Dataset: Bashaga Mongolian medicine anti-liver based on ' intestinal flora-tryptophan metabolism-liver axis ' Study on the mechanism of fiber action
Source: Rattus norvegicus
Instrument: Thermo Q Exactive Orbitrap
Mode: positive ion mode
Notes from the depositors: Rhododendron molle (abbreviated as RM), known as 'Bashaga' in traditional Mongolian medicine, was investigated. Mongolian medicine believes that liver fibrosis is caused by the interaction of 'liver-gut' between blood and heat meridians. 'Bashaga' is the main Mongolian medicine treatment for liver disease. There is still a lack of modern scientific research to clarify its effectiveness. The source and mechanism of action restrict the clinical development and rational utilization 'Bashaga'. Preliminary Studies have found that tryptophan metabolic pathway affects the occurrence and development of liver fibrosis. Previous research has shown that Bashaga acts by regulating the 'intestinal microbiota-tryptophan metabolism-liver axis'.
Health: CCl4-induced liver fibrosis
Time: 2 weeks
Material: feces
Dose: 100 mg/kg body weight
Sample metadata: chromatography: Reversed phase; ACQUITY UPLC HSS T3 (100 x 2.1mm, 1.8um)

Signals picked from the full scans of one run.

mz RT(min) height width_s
251.1278 3.86 8.3e5 19
207.1017 3.86 8.0e5 32
281.1747 3.86 6.2e5 36
273.2212 3.86 6.1e5 21
123.0443 3.86 5.8e5 21
189.0910 3.86 5.6e5 36
235.0965 3.86 5.6e5 30
177.0911 3.86 4.2e5 56
205.1224 3.86 4.1e5 39
165.1275 3.86 2.7e5 26
243.0877 3.90 2.5e6 6
345.1333 3.90 2.1e6 11
369.2253 3.90 1.9e6 15
237.1849 3.90 1.6e6 11
445.0578 3.90 1.2e6 11
347.2427 3.90 1.2e6 11
435.1649 3.90 1.0e6 11
417.1542 3.90 9.4e5 11
247.1693 3.90 8.5e5 28
476.2998 3.90 7.9e5 9
319.1651 3.90 7.8e5 9
472.2436 3.90 7.7e5 17
477.3206 3.90 6.7e5 54
325.1546 3.90 5.8e5 9
125.0963 3.90 4.8e5 34
436.2690 3.90 4.5e5 19
409.2722 3.90 4.3e5 86
312.2249 3.90 3.9e5 13
107.0496 3.90 3.4e5 11
293.1747 3.90 3.1e5 24
311.1846 3.90 2.7e5 11
287.1641 3.90 2.6e5 13
451.1597 3.93 2.2e6 9
473.1418 3.93 2.1e6 6
299.0914 3.93 1.9e6 6
299.1277 3.93 1.7e6 11
474.2598 3.93 1.6e6 9
441.2017 3.93 1.6e6 9
197.1173 3.93 1.6e6 9
669.2512 3.93 1.5e6 6
905.3936 3.93 1.4e6 9
422.2285 3.93 1.4e6 9
442.2095 3.93 1.3e6 9
331.2267 3.93 1.3e6 13
494.3103 3.93 1.3e6 13
286.1437 3.93 1.1e6 9
883.4115 3.93 1.0e6 17
486.0846 3.93 9.6e5 9
319.2266 3.93 9.1e5 39
466.3277 3.93 8.9e5 9
265.1798 3.93 8.8e5 26
461.2998 3.93 7.7e5 13
647.2695 3.93 7.3e5 9
413.2512 3.93 6.7e5 21
443.2788 3.93 5.3e5 69
283.1904 3.93 5.3e5 26
439.2842 3.93 5.2e5 58
161.0598 3.93 4.8e5 32
133.0649 3.93 4.5e5 30
233.0808 3.93 4.4e5 41
341.1949 3.93 4.3e5 21
416.3215 3.93 3.8e5 26
219.1744 3.93 3.7e5 39
376.2113 3.93 3.7e5 9
191.1432 3.93 3.7e5 75
403.1392 3.93 3.6e5 24
263.1279 3.93 3.6e5 13
385.1279 3.93 3.5e5 19
579.3501 3.93 3.1e5 17
131.5337 3.93 3.1e5 58
405.1547 3.93 3.0e5 13
581.3663 3.93 2.8e5 15
357.1342 3.93 2.3e5 21
653.3066 3.97 2.0e6 13
421.3062 3.97 1.4e6 15
517.3287 3.97 1.3e6 15
467.2756 3.97 1.2e6 17
225.0757 3.97 1.2e6 15
675.2880 3.97 1.1e6 11
424.1961 3.97 1.1e6 13
429.1521 3.97 1.0e6 13
219.1380 3.97 9.6e5 41
351.2165 3.97 9.5e5 56
329.1384 3.97 8.6e5 13
251.2006 3.97 8.5e5 11
269.2112 3.97 8.2e5 9
209.0808 3.97 8.1e5 47
623.2091 3.97 7.3e5 9
359.2692 3.97 6.1e5 13
233.1173 3.97 6.1e5 28
297.2213 3.97 5.0e5 34
409.2200 3.97 4.1e5 69
367.2268 3.97 3.8e5 28
407.2047 3.97 3.5e5 17
387.1438 3.97 3.3e5 17
269.1900 3.97 3.3e5 39
643.3334 3.97 3.3e5 26
375.2161 3.97 3.3e5 78
595.2659 3.97 3.2e5 24
412.2927 3.97 3.1e5 39
